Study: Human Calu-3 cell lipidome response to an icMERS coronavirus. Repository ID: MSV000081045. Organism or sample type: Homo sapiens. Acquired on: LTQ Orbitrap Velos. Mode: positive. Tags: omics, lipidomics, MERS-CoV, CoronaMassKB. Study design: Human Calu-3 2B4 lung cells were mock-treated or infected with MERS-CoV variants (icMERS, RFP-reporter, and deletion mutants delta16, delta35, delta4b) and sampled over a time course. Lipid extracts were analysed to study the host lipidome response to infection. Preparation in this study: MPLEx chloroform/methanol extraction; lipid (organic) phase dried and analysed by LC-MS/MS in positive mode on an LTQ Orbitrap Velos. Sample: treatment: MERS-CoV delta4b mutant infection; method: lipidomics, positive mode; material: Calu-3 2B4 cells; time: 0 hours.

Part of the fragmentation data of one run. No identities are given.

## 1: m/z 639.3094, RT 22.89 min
```
583.248   1.000
527.185   0.299
582.245   0.219
526.183   0.149
639.311   0.138
394.090   0.079
395.091   0.071
393.087   0.043
338.027   0.036
471.123   0.027
337.024   0.024
339.028   0.022
470.120   0.021
525.178   0.016
```

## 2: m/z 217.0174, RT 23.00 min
```
156.980   1.000
173.071   0.716
199.090   0.532
154.964   0.416
157.897   0.316
176.004   0.286
161.132   0.199
95.066   0.182
115.012   0.163
198.206   0.141
175.099   0.136
135.075   0.092
160.011   0.087
147.134   0.077
174.103   0.071
114.047   0.067
149.020   0.065
119.110   0.063
187.020   0.060
111.077   0.054
129.001   0.051
156.193   0.049
```

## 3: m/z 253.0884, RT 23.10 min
```
235.174   1.000
211.045   0.544
195.009   0.531
193.011   0.292
196.251   0.207
151.149   0.130
169.034   0.119
236.216   0.105
179.173   0.100
95.112   0.096
83.075   0.089
111.089   0.082
207.108   0.075
123.032   0.073
138.074   0.070
81.112   0.068
139.081   0.068
137.100   0.063
197.161   0.058
109.137   0.043
178.169   0.040
191.199   0.036
```

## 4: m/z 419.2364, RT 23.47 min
```
297.136   1.000
221.081   0.522
116.960   0.470
401.380   0.248
363.159   0.218
193.046   0.213
219.069   0.107
345.239   0.047
181.044   0.033
167.021   0.031
341.293   0.027
275.062   0.019
323.199   0.019
293.116   0.017
373.380   0.015
121.086   0.015
245.176   0.014
129.012   0.012
361.419   0.011
297.985   0.010
```

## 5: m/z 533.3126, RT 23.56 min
```
515.446   1.000
516.531   0.306
473.154   0.229
451.006   0.159
475.355   0.135
321.175   0.116
524.844   0.114
487.526   0.105
474.559   0.099
498.456   0.091
514.480   0.087
395.358   0.074
365.205   0.068
309.324   0.065
156.973   0.063
390.220   0.063
497.526   0.061
267.160   0.059
369.295   0.058
490.337   0.057
503.374   0.056
507.506   0.054
```

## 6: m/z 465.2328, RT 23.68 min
```
447.438   1.000
446.427   0.420
405.373   0.153
419.355   0.152
448.324   0.094
407.442   0.080
383.225   0.079
409.365   0.076
237.183   0.075
381.066   0.065
429.500   0.060
408.404   0.057
377.380   0.053
193.122   0.052
456.949   0.040
391.422   0.038
349.308   0.036
317.215   0.034
422.400   0.030
345.325   0.029
325.255   0.028
221.226   0.027
```

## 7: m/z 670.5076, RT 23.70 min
```
653.548   1.000
283.219   0.632
652.937   0.120
415.318   0.040
565.413   0.020
371.304   0.020
327.267   0.014
567.347   0.013
459.342   0.013
609.618   0.013
611.275   0.011
635.459   0.011
610.469   0.010
586.263   0.010
```

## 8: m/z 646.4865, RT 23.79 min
```
534.376   1.000
631.502   0.255
599.535   0.254
475.450   0.143
541.499   0.140
492.359   0.108
535.499   0.045
526.397   0.037
574.465   0.036
429.361   0.035
380.303   0.031
628.576   0.023
487.296   0.023
518.440   0.019
629.518   0.018
460.423   0.017
600.578   0.017
632.510   0.015
542.480   0.013
500.779   0.012
527.427   0.012
363.291   0.011
```

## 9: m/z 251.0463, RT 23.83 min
```
233.238   1.000
123.027   0.160
175.124   0.113
149.180   0.113
177.222   0.101
215.216   0.098
205.150   0.062
191.179   0.051
135.176   0.046
137.161   0.043
167.139   0.039
209.238   0.039
95.116   0.035
139.134   0.034
195.134   0.033
232.195   0.033
121.144   0.032
128.948   0.028
165.183   0.026
109.122   0.024
115.068   0.023
187.210   0.023
```

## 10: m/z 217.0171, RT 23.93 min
```
157.058   1.000
155.047   0.622
173.047   0.586
199.102   0.498
175.115   0.214
176.043   0.116
111.089   0.102
95.113   0.079
147.162   0.077
161.197   0.075
115.085   0.064
158.025   0.064
198.122   0.058
189.175   0.053
121.063   0.040
200.108   0.040
139.019   0.036
143.046   0.029
57.031   0.026
69.070   0.026
81.117   0.025
129.047   0.024
```

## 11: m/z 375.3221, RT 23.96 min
```
357.306   1.000
301.267   0.603
358.340   0.172
293.308   0.160
136.967   0.151
253.216   0.127
319.181   0.118
302.250   0.096
339.401   0.092
177.115   0.083
149.061   0.060
235.208   0.060
151.184   0.059
160.157   0.056
189.128   0.055
251.068   0.054
315.179   0.054
249.163   0.050
347.395   0.049
179.111   0.041
329.279   0.041
123.158   0.041
```

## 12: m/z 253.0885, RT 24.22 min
```
194.996   1.000
235.194   0.971
211.041   0.578
193.009   0.275
59.043   0.260
217.198   0.235
236.248   0.146
196.090   0.141
123.006   0.130
109.043   0.114
138.062   0.100
137.123   0.096
151.158   0.091
197.146   0.070
95.077   0.066
139.175   0.059
121.056   0.056
141.068   0.052
178.087   0.049
155.089   0.048
207.219   0.047
169.011   0.044
```

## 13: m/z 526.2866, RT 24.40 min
```
465.235   1.000
167.980   0.257
526.287   0.199
184.073   0.098
483.245   0.050
185.990   0.047
104.107   0.041
185.077   0.030
124.938   0.024
186.078   0.012
106.050   0.012
```

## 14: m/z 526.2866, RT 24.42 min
```
465.304   1.000
508.407   0.333
509.456   0.108
341.335   0.056
507.478   0.050
167.948   0.038
466.191   0.035
327.187   0.021
184.061   0.021
421.423   0.017
468.541   0.016
491.472   0.015
470.254   0.015
441.361   0.015
490.460   0.014
517.416   0.013
271.280   0.010
```

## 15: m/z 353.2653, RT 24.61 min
```
335.329   1.000
151.090   0.892
317.359   0.820
109.026   0.787
193.163   0.611
123.046   0.599
165.094   0.425
95.008   0.385
137.057   0.360
111.044   0.276
97.069   0.268
179.133   0.261
125.119   0.230
127.089   0.203
309.361   0.178
275.318   0.173
247.299   0.141
81.071   0.141
207.258   0.134
233.192   0.131
221.210   0.128
83.098   0.105
```

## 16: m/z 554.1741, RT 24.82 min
```
536.445   1.000
537.432   0.875
535.497   0.264
369.408   0.231
371.113   0.218
492.377   0.189
493.379   0.154
496.403   0.150
519.400   0.144
449.452   0.105
327.272   0.098
297.206   0.088
325.198   0.070
207.121   0.067
522.448   0.059
478.408   0.052
296.281   0.050
518.384   0.048
227.203   0.047
479.472   0.046
364.444   0.046
355.160   0.044
```

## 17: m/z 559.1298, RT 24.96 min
```
541.524   1.000
365.385   0.706
540.624   0.464
411.472   0.449
501.470   0.377
311.361   0.358
499.353   0.301
216.986   0.283
485.368   0.268
473.691   0.250
412.447   0.230
364.285   0.209
371.378   0.194
471.463   0.190
474.568   0.166
483.502   0.153
549.756   0.149
502.485   0.139
228.888   0.138
441.398   0.133
515.654   0.131
295.186   0.128
```

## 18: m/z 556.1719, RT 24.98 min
```
538.500   1.000
539.527   0.411
537.483   0.079
498.442   0.069
311.263   0.066
547.393   0.061
495.467   0.042
497.556   0.041
481.486   0.041
513.461   0.041
496.352   0.038
471.165   0.036
454.523   0.030
499.394   0.030
423.457   0.029
521.544   0.028
277.977   0.023
462.427   0.023
467.362   0.022
295.918   0.022
221.131   0.021
451.399   0.020
```

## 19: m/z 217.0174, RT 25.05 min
```
157.087   1.000
173.146   0.509
199.168   0.453
155.021   0.353
175.123   0.144
189.118   0.138
158.058   0.120
176.108   0.105
115.119   0.052
114.013   0.051
188.092   0.034
161.072   0.034
81.091   0.032
113.082   0.030
147.057   0.027
88.987   0.025
122.159   0.024
99.102   0.024
120.980   0.023
111.069   0.022
95.018   0.018
137.961   0.013
```

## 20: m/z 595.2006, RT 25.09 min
```
577.519   1.000
576.650   0.762
184.063   0.466
535.428   0.362
537.516   0.344
559.492   0.231
521.326   0.174
578.596   0.160
519.404   0.155
558.101   0.155
510.372   0.135
575.916   0.129
481.393   0.114
531.593   0.114
550.536   0.104
419.356   0.101
349.181   0.101
401.369   0.095
563.357   0.095
352.421   0.091
457.448   0.091
422.230   0.090
```

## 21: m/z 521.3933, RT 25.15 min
```
503.489   1.000
461.430   0.449
486.457   0.316
504.482   0.253
463.434   0.161
433.493   0.154
505.155   0.145
485.520   0.104
379.417   0.093
283.204   0.091
327.204   0.090
475.461   0.078
324.882   0.077
436.264   0.073
217.099   0.065
401.233   0.062
403.306   0.061
391.369   0.061
312.952   0.053
447.397   0.053
239.043   0.052
301.310   0.051
```

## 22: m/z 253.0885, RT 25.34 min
```
235.103   1.000
195.001   0.859
210.983   0.561
193.000   0.472
196.162   0.356
236.172   0.286
217.259   0.203
151.144   0.152
207.255   0.138
165.164   0.099
138.059   0.081
109.046   0.076
179.217   0.073
97.062   0.058
209.137   0.056
123.094   0.055
137.167   0.054
71.054   0.052
169.048   0.052
178.205   0.041
115.108   0.040
153.129   0.037
```

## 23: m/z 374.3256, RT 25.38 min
```
326.338   1.000
356.351   0.996
358.152   0.857
357.273   0.499
327.396   0.126
122.055   0.090
339.335   0.069
328.394   0.066
268.298   0.058
288.220   0.050
338.413   0.049
314.239   0.048
286.284   0.044
146.028   0.040
292.277   0.038
317.233   0.033
316.221   0.033
95.107   0.030
219.915   0.026
311.370   0.024
287.214   0.024
230.093   0.024
```

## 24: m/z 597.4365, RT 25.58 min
```
580.564   1.000
579.615   0.276
539.468   0.115
537.473   0.076
511.459   0.066
379.413   0.048
315.033   0.044
513.317   0.043
403.373   0.042
485.565   0.040
445.210   0.038
446.251   0.038
523.372   0.038
578.989   0.037
553.446   0.036
581.313   0.035
401.266   0.034
512.406   0.033
397.672   0.031
359.216   0.029
195.132   0.027
521.564   0.026
```

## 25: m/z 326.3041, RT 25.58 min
```
267.268   1.000
109.101   0.975
95.085   0.927
298.310   0.586
97.101   0.531
308.294   0.377
123.117   0.372
266.989   0.239
111.117   0.221
137.132   0.209
249.257   0.158
135.117   0.128
224.980   0.123
149.132   0.107
266.007   0.100
164.921   0.090
296.294   0.083
163.148   0.080
151.148   0.080
121.101   0.077
107.085   0.075
280.298   0.061
```

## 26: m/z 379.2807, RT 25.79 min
```
361.313   1.000
319.327   0.150
313.307   0.081
343.310   0.072
337.307   0.069
362.122   0.064
333.386   0.053
370.961   0.052
321.290   0.049
351.351   0.048
323.271   0.044
309.272   0.044
305.286   0.043
295.253   0.042
235.123   0.041
167.058   0.040
109.065   0.037
177.059   0.034
326.329   0.033
211.102   0.033
253.134   0.033
273.096   0.031
```

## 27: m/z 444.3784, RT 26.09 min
```
311.304   1.000
426.414   0.352
427.307   0.321
177.017   0.202
384.322   0.124
386.287   0.119
409.408   0.090
401.017   0.088
370.314   0.081
428.319   0.073
327.311   0.072
365.362   0.062
402.275   0.052
416.370   0.052
435.756   0.049
286.313   0.049
325.387   0.044
359.179   0.041
399.383   0.041
149.035   0.040
356.228   0.037
381.026   0.034
```

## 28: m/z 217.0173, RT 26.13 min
```
157.103   1.000
199.107   0.671
173.032   0.671
155.140   0.556
175.085   0.428
176.040   0.192
158.087   0.137
135.088   0.125
114.124   0.111
114.988   0.109
198.194   0.108
158.939   0.061
111.100   0.057
117.076   0.048
170.055   0.044
129.091   0.040
132.902   0.040
194.137   0.033
139.053   0.029
149.008   0.029
174.097   0.028
123.086   0.023
```

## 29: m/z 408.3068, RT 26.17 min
```
250.178   1.000
221.155   0.976
266.168   0.788
362.345   0.707
249.162   0.305
390.476   0.221
248.151   0.184
222.188   0.149
220.145   0.142
267.156   0.100
391.376   0.087
348.280   0.082
389.434   0.075
334.251   0.068
294.208   0.060
406.455   0.053
363.302   0.047
327.335   0.032
349.346   0.032
206.128   0.030
347.361   0.026
209.207   0.021
```

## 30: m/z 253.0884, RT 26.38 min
```
195.063   1.000
235.210   0.604
59.061   0.412
211.057   0.410
193.111   0.217
196.218   0.144
217.262   0.132
207.216   0.080
236.265   0.077
151.198   0.061
123.102   0.055
225.182   0.045
169.058   0.043
192.181   0.038
111.113   0.037
177.178   0.034
168.199   0.032
82.986   0.030
137.102   0.029
139.129   0.028
155.193   0.027
69.081   0.024
```

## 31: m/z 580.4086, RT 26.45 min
```
496.424   1.000
562.500   0.119
497.428   0.102
524.381   0.079
478.511   0.029
194.950   0.025
563.516   0.023
564.168   0.016
440.467   0.016
525.322   0.011
561.455   0.010
```

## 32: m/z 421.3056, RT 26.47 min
```
403.338   1.000
376.374   0.137
361.361   0.117
404.364   0.100
365.335   0.085
375.323   0.072
363.188   0.063
321.313   0.058
347.390   0.057
305.281   0.053
193.088   0.049
265.164   0.041
307.299   0.040
221.208   0.038
275.327   0.037
379.407   0.036
299.202   0.035
155.116   0.035
358.322   0.032
331.393   0.032
319.325   0.031
293.287   0.029
```

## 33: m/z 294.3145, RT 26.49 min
```
276.200   1.000
277.234   0.493
266.259   0.250
234.132   0.147
221.167   0.143
222.194   0.135
108.999   0.135
248.071   0.123
165.202   0.099
95.105   0.086
250.231   0.085
259.269   0.085
166.149   0.078
236.277   0.078
178.227   0.068
97.059   0.060
81.025   0.059
191.158   0.057
237.214   0.055
168.017   0.054
238.213   0.052
180.157   0.051
```

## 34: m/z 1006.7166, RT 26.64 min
```
277.155   1.000
295.187   0.956
291.137   0.832
659.677   0.700
645.488   0.622
641.544   0.607
627.554   0.574
351.215   0.559
989.835   0.405
535.432   0.390
333.406   0.356
549.455   0.322
259.153   0.312
347.308   0.296
273.217   0.289
517.404   0.278
531.450   0.262
515.524   0.259
365.396   0.242
329.289   0.221
529.446   0.212
369.321   0.211
```

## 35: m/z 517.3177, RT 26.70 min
```
499.543   1.000
323.197   0.306
498.559   0.237
459.307   0.190
481.497   0.136
457.356   0.135
500.560   0.117
117.033   0.113
443.441   0.100
321.179   0.097
369.310   0.090
428.378   0.086
445.452   0.074
412.253   0.074
151.052   0.060
339.071   0.059
399.410   0.056
391.234   0.054
482.346   0.053
460.070   0.051
309.257   0.049
247.256   0.048
```

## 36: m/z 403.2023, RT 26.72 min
```
347.152   1.000
385.339   0.139
384.400   0.105
291.048   0.083
283.285   0.077
300.371   0.036
386.310   0.030
329.272   0.024
244.266   0.018
343.310   0.017
296.327   0.017
345.214   0.016
287.120   0.016
367.382   0.015
319.322   0.011
268.124   0.011
217.198   0.011
375.388   0.011
348.225   0.010
328.273   0.010
281.269   0.010
```

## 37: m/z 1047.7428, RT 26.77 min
```
1029.565   1.000
962.477   0.759
987.557   0.710
1030.347   0.643
1011.678   0.624
902.079   0.429
945.554   0.411
960.803   0.392
821.431   0.372
677.377   0.345
1005.439   0.342
682.319   0.307
946.695   0.300
583.771   0.282
885.650   0.277
704.561   0.265
907.301   0.259
1004.615   0.232
325.655   0.232
731.736   0.224
365.990   0.217
348.195   0.209
```

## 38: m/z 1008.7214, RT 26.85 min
```
277.234   1.000
990.786   0.677
991.745   0.666
273.207   0.508
278.202   0.503
296.256   0.500
661.645   0.498
919.583   0.460
295.286   0.428
291.144   0.427
293.175   0.406
505.430   0.391
948.834   0.390
292.041   0.380
643.613   0.375
624.264   0.361
831.566   0.358
628.819   0.344
519.538   0.337
634.543   0.337
351.335   0.332
516.515   0.329
```

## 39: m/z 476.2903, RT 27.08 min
```
459.339   1.000
441.301   0.517
458.378   0.395
420.168   0.176
417.292   0.174
457.466   0.168
416.175   0.142
376.379   0.140
385.296   0.094
432.295   0.092
195.038   0.087
418.303   0.082
403.386   0.073
413.376   0.066
377.352   0.065
434.520   0.062
318.121   0.041
221.131   0.040
322.371   0.040
442.333   0.039
219.248   0.034
460.250   0.032
```

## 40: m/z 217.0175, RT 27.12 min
```
157.087   1.000
173.102   0.539
199.141   0.472
175.023   0.284
176.035   0.111
115.110   0.101
158.006   0.089
189.163   0.062
171.144   0.051
111.135   0.046
121.095   0.031
110.093   0.027
161.134   0.024
95.133   0.023
187.224   0.019
61.066   0.018
121.969   0.018
125.016   0.016
143.025   0.014
```

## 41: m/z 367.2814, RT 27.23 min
```
349.371   1.000
309.125   0.427
331.355   0.180
123.065   0.080
207.204   0.079
340.181   0.078
137.152   0.075
339.405   0.072
181.189   0.067
165.144   0.066
323.160   0.066
321.375   0.063
153.045   0.063
289.340   0.061
213.139   0.055
305.377   0.051
109.109   0.051
293.299   0.051
350.283   0.051
325.319   0.048
310.224   0.046
149.103   0.045
```

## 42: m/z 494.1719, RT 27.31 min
```
475.417   1.000
476.438   0.875
339.403   0.192
431.278   0.129
255.227   0.120
477.471   0.103
458.338   0.054
436.280   0.051
434.430   0.050
420.422   0.049
451.254   0.045
435.379   0.040
433.687   0.039
338.365   0.031
402.424   0.031
457.547   0.029
256.177   0.027
394.320   0.024
321.389   0.024
363.293   0.023
296.333   0.023
411.263   0.021
```

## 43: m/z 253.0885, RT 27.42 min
```
235.172   1.000
211.000   0.644
195.021   0.497
193.006   0.343
207.246   0.151
217.241   0.144
196.141   0.138
177.114   0.093
236.217   0.086
174.974   0.076
151.022   0.070
137.062   0.060
138.042   0.057
165.188   0.048
123.115   0.047
194.132   0.046
179.193   0.045
81.081   0.044
178.085   0.043
169.101   0.043
129.001   0.042
210.094   0.033
```

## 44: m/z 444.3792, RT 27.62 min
```
300.326   1.000
426.431   0.489
109.101   0.396
296.331   0.390
311.295   0.145
128.953   0.082
356.350   0.057
408.422   0.055
325.311   0.051
388.209   0.050
165.923   0.038
408.502   0.035
421.359   0.035
337.721   0.034
240.978   0.031
320.274   0.031
343.856   0.031
258.822   0.030
222.261   0.030
135.038   0.029
230.004   0.029
121.940   0.027
```

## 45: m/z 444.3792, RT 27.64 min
```
426.428   1.000
300.292   0.681
427.355   0.224
388.278   0.098
296.294   0.094
386.403   0.092
384.199   0.085
325.396   0.079
408.441   0.062
309.773   0.043
247.184   0.035
355.974   0.033
359.190   0.032
301.259   0.031
399.480   0.029
398.414   0.028
109.107   0.028
409.403   0.026
402.346   0.025
239.197   0.025
371.346   0.024
281.080   0.023
```

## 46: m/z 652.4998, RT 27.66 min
```
227.093   1.000
171.081   0.554
635.482   0.434
634.462   0.174
594.488   0.167
567.117   0.096
609.967   0.068
309.197   0.047
369.775   0.044
184.112   0.042
592.567   0.041
616.264   0.038
607.716   0.033
568.125   0.031
589.635   0.029
467.686   0.029
629.541   0.025
563.082   0.023
597.287   0.023
177.230   0.022
477.435   0.020
455.272   0.020
```

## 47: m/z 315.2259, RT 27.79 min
```
315.227   1.000
296.331   0.150
297.335   0.062
117.070   0.015
273.977   0.005
```

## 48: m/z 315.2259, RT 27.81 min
```
296.365   1.000
297.353   0.794
117.084   0.065
259.248   0.062
298.346   0.042
255.233   0.041
213.152   0.039
203.212   0.037
189.140   0.031
231.268   0.020
272.742   0.019
285.323   0.018
217.229   0.017
256.293   0.017
224.228   0.016
195.125   0.013
279.142   0.013
175.196   0.013
271.793   0.013
97.110   0.013
83.042   0.012
257.224   0.011
```

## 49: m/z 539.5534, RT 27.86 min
```
270.279   1.000
344.117   0.394
128.954   0.144
345.119   0.066
164.921   0.056
537.354   0.036
505.997   0.033
102.075   0.033
423.353   0.031
421.207   0.031
```

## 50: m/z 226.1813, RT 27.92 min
```
208.143   1.000
209.194   0.540
173.066   0.403
191.080   0.328
167.104   0.043
163.159   0.036
180.201   0.032
166.028   0.031
95.132   0.029
184.917   0.027
130.985   0.024
107.121   0.022
147.078   0.015
152.168   0.015
198.150   0.013
149.177   0.013
173.864   0.013
81.117   0.012
125.079   0.012
206.974   0.011
211.111   0.011
```

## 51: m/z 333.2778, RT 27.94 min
```
315.309   1.000
165.074   0.368
289.143   0.296
137.072   0.280
148.997   0.229
273.236   0.226
287.296   0.211
151.083   0.176
163.143   0.173
109.037   0.172
251.301   0.156
179.230   0.143
221.148   0.137
193.120   0.126
231.239   0.124
297.331   0.123
135.027   0.120
255.001   0.117
259.167   0.109
249.119   0.108
208.121   0.108
189.153   0.107
```

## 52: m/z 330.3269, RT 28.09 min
```
313.355   1.000
312.351   0.614
270.294   0.124
229.240   0.023
302.370   0.022
301.351   0.016
256.211   0.016
255.245   0.013
254.100   0.013
314.256   0.013
97.093   0.013
128.921   0.012
245.029   0.011
288.176   0.010
272.316   0.010
```

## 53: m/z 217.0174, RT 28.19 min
```
157.124   1.000
173.125   0.461
199.142   0.443
155.058   0.379
115.104   0.224
176.082   0.180
175.142   0.155
174.012   0.135
200.118   0.104
161.055   0.095
189.192   0.085
158.123   0.077
129.137   0.065
133.071   0.060
111.128   0.038
140.143   0.030
119.035   0.028
143.114   0.022
109.082   0.021
141.132   0.020
147.102   0.019
198.137   0.015
```

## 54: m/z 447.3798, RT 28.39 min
```
429.415   1.000
289.139   0.825
141.105   0.498
430.513   0.369
307.217   0.368
431.250   0.286
387.352   0.257
389.334   0.239
99.066   0.186
391.250   0.144
362.430   0.135
401.453   0.122
365.135   0.094
297.306   0.093
149.011   0.082
417.307   0.079
335.324   0.077
411.240   0.076
403.261   0.076
205.065   0.058
245.193   0.056
371.423   0.055
```

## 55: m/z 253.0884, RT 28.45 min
```
235.242   1.000
195.075   0.574
211.098   0.508
193.101   0.421
59.038   0.241
196.166   0.228
138.112   0.158
217.249   0.145
236.162   0.141
123.042   0.107
175.142   0.083
151.135   0.075
109.065   0.072
169.158   0.068
207.253   0.066
209.161   0.054
139.003   0.053
137.131   0.049
193.770   0.049
127.165   0.044
168.181   0.041
111.151   0.036
```

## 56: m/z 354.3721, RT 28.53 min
```
336.373   1.000
103.011   0.546
337.296   0.333
175.066   0.232
319.336   0.177
294.350   0.106
309.361   0.054
295.335   0.044
312.356   0.039
323.384   0.024
111.148   0.022
137.075   0.022
163.804   0.020
280.141   0.020
151.088   0.020
296.351   0.019
324.390   0.018
165.077   0.017
152.101   0.015
213.157   0.015
265.334   0.015
139.068   0.015
```

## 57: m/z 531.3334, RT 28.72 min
```
475.327   1.000
513.456   0.456
361.430   0.076
410.367   0.068
473.473   0.067
471.482   0.064
443.265   0.060
337.273   0.056
487.596   0.055
522.908   0.053
514.675   0.044
446.327   0.043
377.310   0.042
495.561   0.039
441.461   0.036
489.371   0.032
476.072   0.029
396.441   0.027
217.119   0.025
353.389   0.025
323.343   0.025
496.465   0.025
```

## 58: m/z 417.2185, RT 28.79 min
```
305.094   1.000
361.156   0.909
263.047   0.604
319.109   0.202
251.047   0.178
307.109   0.157
417.219   0.144
363.171   0.060
128.953   0.039
375.169   0.024
297.275   0.015
109.101   0.014
164.922   0.013
175.017   0.012
```

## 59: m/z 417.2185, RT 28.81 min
```
361.188   1.000
399.483   0.133
363.210   0.129
375.283   0.087
319.205   0.071
305.193   0.044
359.342   0.022
357.242   0.021
371.458   0.020
381.392   0.019
400.351   0.019
362.090   0.015
333.266   0.014
263.148   0.014
297.331   0.013
389.456   0.011
307.288   0.011
343.343   0.010
```

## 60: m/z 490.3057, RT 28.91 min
```
472.433   1.000
473.373   0.679
471.559   0.209
402.042   0.191
432.435   0.187
455.031   0.186
481.788   0.131
434.309   0.115
430.232   0.111
427.383   0.092
364.423   0.084
448.467   0.080
395.296   0.076
241.228   0.074
408.376   0.071
373.442   0.070
400.804   0.063
307.945   0.061
418.416   0.056
445.457   0.056
370.020   0.054
431.148   0.054
```

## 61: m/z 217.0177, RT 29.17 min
```
157.043   1.000
173.173   0.498
199.125   0.383
155.109   0.291
157.921   0.142
175.103   0.114
128.985   0.101
111.050   0.096
175.978   0.083
114.946   0.049
156.171   0.048
147.102   0.040
174.167   0.039
138.914   0.036
154.159   0.036
135.001   0.021
121.093   0.020
184.097   0.019
161.130   0.019
105.145   0.017
117.061   0.013
143.108   0.012
```

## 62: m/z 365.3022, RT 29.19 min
```
347.330   1.000
307.348   0.311
123.067   0.142
277.244   0.125
111.045   0.110
305.268   0.104
151.059   0.100
97.070   0.088
329.373   0.079
309.318   0.077
297.255   0.072
348.315   0.062
245.294   0.058
263.252   0.051
291.302   0.050
193.238   0.046
323.322   0.040
253.164   0.039
137.101   0.039
109.043   0.039
211.101   0.039
191.219   0.039
```

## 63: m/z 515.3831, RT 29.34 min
```
497.491   1.000
498.347   0.682
459.429   0.585
455.342   0.475
430.203   0.333
496.770   0.312
395.484   0.178
433.239   0.160
478.574   0.150
321.233   0.145
399.275   0.136
245.109   0.126
457.395   0.125
441.498   0.115
309.228   0.110
506.507   0.108
431.143   0.107
375.425   0.102
470.860   0.099
187.107   0.098
327.238   0.094
293.348   0.086
```
